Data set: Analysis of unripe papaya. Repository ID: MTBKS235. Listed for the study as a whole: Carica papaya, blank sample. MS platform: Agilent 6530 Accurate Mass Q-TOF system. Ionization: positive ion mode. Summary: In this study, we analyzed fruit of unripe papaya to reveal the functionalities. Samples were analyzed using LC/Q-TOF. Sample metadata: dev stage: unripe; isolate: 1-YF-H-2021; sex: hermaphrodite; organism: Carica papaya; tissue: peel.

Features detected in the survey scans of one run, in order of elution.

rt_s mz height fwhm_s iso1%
2407 239.130 1.3e3 5 -
2408 163.075 2.0e3 11 -
2409 424.358 1.2e3 8 -
2409 352.305 1.3e3 5 -
2409 694.146 1.8e3 3 -
2411 607.289 1.2e3 7 -
2412 239.129 1.4e3 4 -
2412 218.211 1.9e3 20 -
2413 158.966 1.3e3 3 -
2414 440.357 2.1e3 14 -
2415 528.410 2.0e3 54 -
2415 408.310 1.8e3 20 -
2415 246.242 1.3e3 14 -
2416 572.435 1.7e3 8 -
2416 141.112 1.4e3 9 -
2417 246.244 1.4e3 3 -
2417 274.273 2.0e3 16 -
2418 694.140 2.1e3 8 -
2418 158.963 1.2e3 4 -
2419 371.315 1.7e3 6 -
2419 352.306 1.3e3 11 -
2420 660.494 1.3e3 4 -
2420 239.129 1.3e3 3 -
2421 163.075 1.3e3 6 -
2421 371.313 1.3e3 3 -
2422 141.110 1.2e3 2 -
2422 484.383 2.2e3 113 -
2422 230.247 1.2e3 10 -
2423 274.273 2.0e3 4 -
2424 239.129 1.5e3 6 -
2424 748.038 1.8e3 6 -
2425 279.158 1.3e3 3 -
2428 408.309 1.9e3 18 -
2428 113.132 1.4e3 10 -
2428 274.273 2.0e3 10 -
2428 167.033 1.2e3 5 -
2429 141.113 1.3e3 8 -
2429 803.545 1.2e3 7 66
2429 279.159 2.2e3 7 -
2429 429.239 1.8e3 4 -
2429 436.342 1.5e3 9 -
2430 694.142 2.0e3 18 -
2431 440.357 2.3e3 48 -
2431 352.305 1.5e3 8 -
2432 246.243 1.5e3 9 -
2432 158.964 1.2e3 4 -
2434 239.132 1.2e3 4 -
2435 115.086 2.5e3 95 -
2436 748.038 1.9e3 14 -
2436 449.356 2.3e3 2 -
2436 158.963 1.4e3 5 -
2437 185.115 1.4e3 3 -
2438 694.136 1.9e3 2 49
2438 163.074 1.3e3 20 -
2439 274.274 1.8e3 4 -
2439 924.014 2.0e3 10 -
2441 572.436 1.8e3 80 -
2441 445.406 2.8e3 13 -
2442 429.383 1.4e3 15 -
2442 424.363 1.2e3 3 -
2442 506.366 1.2e3 2 -
2443 218.212 1.5e3 1 -
2443 465.333 1.3e3 8 -
2444 185.117 2.2e3 6 -
2444 465.339 1.2e3 4 -
2445 246.239 1.2e3 2 -
2445 392.288 1.7e3 8 -
2445 185.115 2.0e3 4 -
2446 458.419 1.9e3 14 -
2447 185.117 1.7e3 6 -
2447 246.243 1.2e3 10 -
2448 472.435 2.2e3 19 -
2451 506.368 1.2e3 6 -
2451 660.490 1.2e3 6 -
2451 352.305 1.4e3 29 -
2455 218.210 2.0e3 21 -
2458 60.045 2.4e3 18 -
2459 500.466 1.6e3 10 -
2459 424.280 1.3e3 4 -
2459 694.141 2.1e3 21 -
2460 111.091 1.8e3 12 -
2460 748.038 1.8e3 21 -
2460 924.014 2.0e3 21 -
2460 158.963 1.6e3 21 -
2461 408.306 1.8e3 1 -
2462 274.273 2.3e3 21 -
2462 246.241 1.7e3 6 -
2462 102.090 1.2e3 13 -
2462 261.111 1.3e3 2 -
2463 131.162 1.8e3 13 -
2464 158.964 1.4e3 11 -
2469 424.280 1.2e3 13 -
2471 188.200 2.4e3 11 -
2471 97.076 2.1e3 19 -
2472 214.253 1.2e3 1 -
2473 748.037 1.5e3 14 -
2474 141.113 1.2e3 15 -
2475 246.241 1.4e3 20 -
2475 155.128 1.6e3 13 -
2476 231.251 2.7e3 10 -
